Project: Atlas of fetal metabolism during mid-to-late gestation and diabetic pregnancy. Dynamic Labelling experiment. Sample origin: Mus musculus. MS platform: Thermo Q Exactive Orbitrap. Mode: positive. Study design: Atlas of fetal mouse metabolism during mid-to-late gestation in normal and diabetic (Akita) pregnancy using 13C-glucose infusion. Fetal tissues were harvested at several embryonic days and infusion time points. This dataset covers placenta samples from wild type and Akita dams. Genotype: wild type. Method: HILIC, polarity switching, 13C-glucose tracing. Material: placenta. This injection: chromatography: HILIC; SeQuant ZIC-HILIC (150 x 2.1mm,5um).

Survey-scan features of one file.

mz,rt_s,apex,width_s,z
108.0808,476,6.4e3,39,-
584.1564,479,8.0e4,24,1
405.0076,479,7.1e4,24,-
218.1492,479,5.9e4,17,-
144.0651,479,5.6e4,27,-
168.0650,479,4.6e4,24,-
668.0236,479,4.3e4,14,-
246.1551,479,4.1e4,20,-
239.0308,479,3.8e4,20,-
652.0493,479,3.5e4,14,-
614.1064,479,2.6e4,17,-
123.0438,479,2.6e4,20,-
126.0548,479,2.0e4,27,-
210.1064,479,1.9e4,20,-
250.0365,479,1.8e4,46,-
422.0340,479,1.6e4,17,-
250.0392,479,1.5e4,17,-
625.1120,479,1.5e4,17,-
257.0411,479,1.4e4,20,-
207.0961,479,1.3e4,20,-
426.9891,479,1.3e4,20,-
122.0962,479,1.0e4,377,-
246.0786,479,1.0e4,43,-
229.0871,479,1.0e4,14,-
306.0472,479,9.5e3,20,-
445.1629,479,8.4e3,34,-
374.1195,479,5.9e3,20,-
163.0747,479,5.8e3,43,-
223.9452,483,3.6e4,17,-
217.9373,483,3.3e4,14,-
457.1666,483,2.2e4,20,-
193.0940,483,1.7e4,24,-
163.0601,483,1.6e4,30,-
637.1336,483,1.6e4,20,-
393.1176,483,9.0e3,47,-
96.0446,483,8.1e3,20,-
111.0441,483,6.7e3,238,-
114.1276,483,6.5e3,109,-
207.9715,486,2.8e4,17,-
284.1706,486,2.6e4,14,-
248.1594,486,2.2e4,17,-
146.1647,486,2.0e4,62,-
320.9998,486,1.9e4,20,-
277.0939,486,1.6e4,24,-
181.9797,486,1.6e4,20,-
140.9110,486,1.5e4,20,-
245.0411,486,1.3e4,20,-
309.0570,486,1.2e4,14,-
85.0287,486,9.8e3,27,-
164.0734,490,7.0e4,17,-
749.1044,490,5.6e4,20,1
325.1115,490,5.3e4,30,-
172.0711,490,4.6e4,17,-
568.1820,490,4.1e4,33,1
465.9905,490,3.1e4,20,-
276.1654,490,2.6e4,27,-
348.9897,490,2.3e4,27,-
235.0912,490,2.1e4,27,-
112.1163,490,1.7e4,40,-
142.0189,490,1.7e4,17,-
290.1445,490,1.1e4,17,-
912.1051,490,9.8e3,13,-
375.0945,490,9.2e3,27,-
471.9982,490,8.9e3,20,-
167.9791,490,6.6e3,30,-
298.0955,493,7.6e4,20,1
130.1587,493,5.2e4,27,-
212.1029,493,3.3e4,124,-
182.0571,493,3.2e4,13,-
771.0868,493,2.2e4,17,-
810.4125,493,1.9e4,10,-
810.5029,493,1.8e4,23,-
217.0809,493,1.7e4,20,-
141.1130,493,1.7e4,202,-
890.1231,493,1.6e4,13,-
180.0865,493,1.5e4,33,-
546.0265,493,1.5e4,13,-
878.5463,493,1.5e4,33,-
742.9615,493,1.3e4,27,-
976.1647,493,1.3e4,27,-
264.0890,493,1.1e4,17,-
261.0471,493,1.1e4,13,-
676.0372,493,9.8e3,20,-
272.0873,493,9.2e3,23,-
342.1380,493,8.9e3,27,-
215.1018,493,8.8e3,16,-
609.0444,493,8.5e3,17,-
793.0666,493,6.1e3,17,-
153.1269,493,4.6e3,27,-
424.0625,496,5.9e4,17,-
315.0783,496,5.5e4,47,-
205.0344,496,4.3e4,23,-
446.0442,496,4.1e4,23,-
148.0712,496,3.6e4,16,-
161.9921,496,3.5e4,27,-
799.0443,496,3.3e4,23,-
732.4580,496,3.3e4,20,-
223.0736,496,2.8e4,20,-
262.1021,496,2.7e4,23,-
220.0027,496,2.6e4,16,-
591.0350,496,2.4e4,20,-
468.0263,496,2.2e4,23,-
212.1080,496,2.1e4,71,-
221.0761,496,2.0e4,20,-
342.9817,496,2.0e4,23,-
262.1383,496,1.9e4,20,-
710.0723,496,1.9e4,17,-
143.0231,496,1.8e4,23,-
810.8670,496,1.5e4,16,-
587.0629,496,1.4e4,17,-
320.2167,496,1.4e4,20,-
976.2745,496,1.4e4,30,-
248.0869,496,1.3e4,16,-
343.0104,496,1.1e4,13,-
319.1599,496,1.0e4,17,-
133.0604,496,8.2e3,27,-
490.0079,496,7.7e3,20,-
112.0754,496,7.5e3,96,-
349.0720,496,7.3e3,27,-
327.0077,500,7.2e4,27,-
212.1049,500,6.5e4,64,-
308.0895,500,4.3e4,37,-
639.1215,500,3.7e4,20,-
798.8625,500,3.6e4,27,-
798.9525,500,3.6e4,27,-
732.5414,500,3.4e4,20,-
798.7717,500,3.3e4,30,-
268.1016,500,3.2e4,20,-
245.0731,500,2.7e4,16,-
230.1856,500,2.5e4,13,-
799.2266,500,2.2e4,23,-
798.6809,500,2.1e4,23,-
253.0075,500,1.8e4,27,-
878.9487,500,1.6e4,37,-
559.1553,500,1.6e4,43,-
732.0530,500,1.6e4,17,-
212.0787,500,1.5e4,89,-
878.6463,500,1.5e4,30,-
810.7765,500,1.4e4,30,-
74.0969,500,1.3e4,141,-
799.4064,500,1.2e4,33,-
732.7907,500,1.2e4,20,-
212.1109,500,1.1e4,57,-
420.1608,500,1.0e4,23,-
424.9838,500,9.4e3,13,-
798.5887,500,8.8e3,17,-
101.1155,500,7.2e3,58,-
105.1104,500,5.9e3,27,-
113.1185,500,5.5e3,70,-
175.0820,503,8.1e4,17,-
137.0454,503,7.0e4,23,-
349.0527,503,3.1e4,20,-
799.1354,503,3.0e4,30,-
124.9373,503,2.6e4,50,-
732.3741,503,2.4e4,30,3
732.2899,503,2.2e4,30,3
422.2222,503,2.0e4,16,-
275.1698,503,2.0e4,13,-
304.1599,503,1.9e4,33,-
799.3167,503,1.7e4,30,-
810.5944,503,1.5e4,40,-
891.5537,503,1.1e4,23,-
321.9214,503,1.1e4,27,-
879.0481,503,8.9e3,33,-
212.1262,503,6.5e3,40,-
132.0562,503,6.3e3,20,-
371.0344,503,6.0e3,13,-
305.9475,506,3.2e4,27,-
152.0701,506,2.9e4,27,-
147.1123,506,2.8e4,27,-
283.9658,506,2.5e4,23,-
191.0655,506,2.4e4,20,-
110.0601,506,2.1e4,30,-
372.1884,506,1.9e4,30,-
732.2072,506,1.2e4,33,2
743.1272,506,1.1e4,33,-
198.0754,506,9.9e3,20,-
743.0440,506,9.8e3,37,-
743.2115,506,8.1e3,17,-
425.9057,506,7.1e3,20,-
293.0964,510,6.9e4,17,-
562.1519,510,5.4e4,20,-
748.2941,510,2.2e4,20,-
298.1358,510,1.9e4,20,-
878.7480,510,1.7e4,30,-
377.1437,510,1.5e4,33,-
403.9240,510,1.1e4,17,-
110.0318,510,1.1e4,20,-
482.1955,510,1.0e4,20,-
401.9161,510,7.6e3,14,-
139.0498,510,6.9e3,457,-
321.9504,510,6.5e3,27,-
257.0886,510,5.6e3,14,-
891.7534,510,5.5e3,23,-
337.1515,510,5.5e3,20,-
447.0654,513,7.7e4,20,1
158.9215,513,2.3e4,33,-
231.0102,513,1.7e4,13,-
278.8795,513,1.6e4,27,-
380.8560,513,1.5e4,17,-
176.9610,513,1.4e4,20,-
115.0483,513,1.3e4,20,-
240.9240,513,9.8e3,17,-
244.8951,513,9.5e3,34,-
398.8378,513,8.3e3,20,-
469.0471,513,7.7e3,13,-
156.1014,513,5.5e3,41,-
743.3805,513,5.1e3,17,-
198.9429,513,5.0e3,20,-
124.0755,513,4.4e3,72,-
262.9057,516,5.3e4,27,-
346.0394,516,3.4e4,20,-
382.8639,516,1.8e4,24,-
293.0832,516,1.5e4,13,-
584.1342,516,8.7e3,17,-
316.0819,516,5.4e3,37,-
151.0692,516,5.3e3,17,-
109.0284,520,4.9e4,27,-
283.0176,520,4.8e4,30,1
631.1464,520,4.5e4,20,-
233.1486,520,3.4e4,13,-
178.9921,520,2.6e4,13,-
247.1388,520,1.6e4,13,-
112.1079,520,1.5e4,41,-
246.0356,520,1.2e4,20,-
249.0457,520,1.2e4,20,-
289.0376,520,1.0e4,20,-
112.0385,520,9.4e3,20,-
139.0386,520,9.0e3,20,-
83.0858,520,8.8e3,121,-
286.0277,520,8.5e3,24,-
298.9916,520,6.2e3,17,-
322.8722,520,5.1e3,13,-
185.1530,520,3.7e3,30,-
137.0245,520,3.5e3,41,-
219.0044,523,8.1e4,20,-
204.1336,523,2.7e4,20,-
313.0280,523,2.7e4,20,-
237.0147,523,2.6e4,20,-
220.0077,523,2.5e4,20,-
285.1197,523,1.8e4,30,-
222.0146,523,1.6e4,20,-
140.9943,523,1.5e4,20,-
221.0110,523,1.5e4,20,-
300.8902,523,8.7e3,34,-
256.0740,523,7.4e3,20,-
355.0725,523,6.8e3,13,-
183.9740,523,5.3e3,34,-
232.1396,526,7.0e4,17,-
244.0781,526,6.9e4,17,-
273.0356,526,2.7e4,24,1
261.1199,526,2.6e4,69,-
219.0258,526,2.5e4,17,-
290.1446,526,2.3e4,17,-
522.0702,526,2.0e4,17,-
528.0779,526,1.7e4,20,-
265.0072,526,1.6e4,20,-
653.1281,526,1.3e4,17,-
647.1141,526,1.3e4,27,-
260.0519,526,1.2e4,27,-
303.0460,526,1.0e4,28,-
354.0342,526,8.8e3,72,-
230.2467,526,8.2e3,743,-
335.0097,526,6.3e3,17,-
646.1920,526,5.8e3,13,-
149.0593,526,5.3e3,72,-
228.2313,526,4.1e3,76,-
141.0654,526,4.1e3,48,-
144.9817,530,4.2e4,231,-
145.0491,530,2.6e4,41,-
181.0077,530,2.2e4,20,-
198.0270,530,2.2e4,17,-
180.9034,530,1.8e4,79,-
252.9918,530,1.6e4,20,-
708.2519,530,1.3e4,34,-
163.0595,530,1.2e4,20,-
238.0180,530,8.0e3,13,-
116.1433,530,7.8e3,27,-
194.0976,530,6.7e3,31,-
315.0347,530,5.2e3,13,-
140.0701,530,4.7e3,44,-
197.1530,530,4.3e3,37,-
242.1571,530,4.2e3,38,-
730.2339,533,4.0e4,28,1
487.1635,533,3.8e4,24,1
543.1297,533,3.2e4,24,1
262.1497,533,2.2e4,17,-
823.7588,533,2.0e4,31,-
85.0287,533,1.7e4,27,-
505.1740,533,1.1e4,24,-
428.0774,533,9.9e3,14,-
219.1332,533,9.2e3,17,-
121.9659,533,7.3e3,218,-
338.1429,533,5.6e3,37,-
226.1065,533,5.0e3,67,-
153.1269,533,4.6e3,49,-
124.0584,533,3.7e3,34,-
589.0418,536,6.3e4,21,1
422.0339,536,6.1e4,24,-
97.0286,536,4.2e4,24,-
611.0232,536,3.9e4,21,1
823.5933,536,2.2e4,21,-
199.0318,536,2.1e4,21,-
738.2426,536,2.1e4,17,1
590.1062,536,2.0e4,17,-
587.0960,536,1.7e4,17,1
595.0612,536,1.5e4,17,-
274.9709,536,1.4e4,24,-
567.0597,536,1.3e4,17,-
592.0519,536,1.2e4,17,-
292.9810,536,1.1e4,17,-
307.0316,536,9.6e3,17,-
284.8875,536,9.3e3,65,-
218.1242,536,9.1e3,14,-
404.0935,536,8.2e3,17,-
617.0434,536,7.8e3,17,-
626.9974,536,6.8e3,17,-
605.0150,536,5.4e3,14,-
227.0651,536,4.8e3,14,-
180.1012,536,4.2e3,38,-
235.0744,536,4.2e3,24,-
342.1379,536,4.2e3,17,-
401.2458,536,4.0e3,28,-
164.9295,540,8.1e4,72,-
706.2228,540,3.6e4,28,-
134.0444,540,2.2e4,24,-
471.0568,540,2.0e4,17,-
298.0513,540,1.9e4,14,-
201.0977,540,1.6e4,14,-
465.0490,540,1.6e4,17,-
706.6522,540,1.1e4,24,-
633.0046,540,1.1e4,17,-
618.5711,540,8.0e3,21,-
614.0330,540,6.1e3,14,-
987.7064,540,6.0e3,24,-
283.1738,540,4.3e3,44,-
406.2006,540,3.9e3,31,-
618.0711,543,6.5e4,24,-
617.9457,543,5.9e4,28,-
618.1964,543,4.3e4,24,-
617.8200,543,3.9e4,28,2
706.0797,543,3.7e4,24,-
706.3653,543,2.9e4,24,-
705.9368,543,2.8e4,24,-
102.1279,543,2.7e4,28,-
988.3105,543,2.2e4,28,-
617.6950,543,2.0e4,28,-
988.1101,543,1.8e4,28,-
464.2329,543,1.5e4,18,-
538.0808,543,1.5e4,18,-
618.4470,543,1.5e4,28,-
988.5117,543,1.3e4,24,-
823.4250,543,9.9e3,34,2
202.8851,543,7.8e3,59,-
824.0922,543,7.6e3,21,-
169.1331,543,4.4e3,21,-
462.1443,543,4.0e3,21,-
386.0453,547,6.4e4,21,-
706.5094,547,2.0e4,24,-
289.1606,547,2.0e4,21,-
492.2390,547,1.8e4,14,-
408.0277,547,1.6e4,17,-
705.7920,547,1.2e4,28,-
430.0091,547,6.4e3,14,-
365.1036,547,5.2e3,31,-
211.1686,547,4.8e3,821,-
94.0653,547,4.3e3,38,-
243.0731,550,5.4e4,31,-
304.9995,550,3.0e4,24,-
145.0967,550,1.7e4,31,-
133.0586,550,1.7e4,17,-
265.0551,550,1.4e4,31,-
278.0625,550,1.1e4,21,-
286.0279,550,1.1e4,14,-
140.0103,550,9.6e3,17,-
424.9579,550,7.4e3,31,-
129.0454,550,7.3e3,14,-
298.9916,550,7.0e3,17,-
127.0387,554,7.4e4,21,-
175.0820,554,7.1e4,14,-
98.9843,554,6.7e4,21,-
225.0149,554,5.1e4,21,1
128.0421,554,1.4e4,14,-
228.0250,554,9.4e3,14,-
233.1485,554,7.5e3,14,-
326.9815,554,7.3e3,28,-
112.0754,554,7.2e3,55,-
952.8897,554,6.2e3,14,-
156.1379,554,3.3e3,38,-
207.0046,557,3.0e4,21,1
126.0911,557,2.4e4,55,-
318.1759,557,2.2e4,14,-
289.0379,557,1.7e4,14,-
681.2089,557,1.6e4,28,-
681.0660,557,1.4e4,31,-
681.3519,557,1.2e4,28,-
681.4958,557,1.2e4,21,-
143.1175,557,1.2e4,21,-
375.1128,557,1.2e4,14,-
680.9225,557,1.1e4,31,-
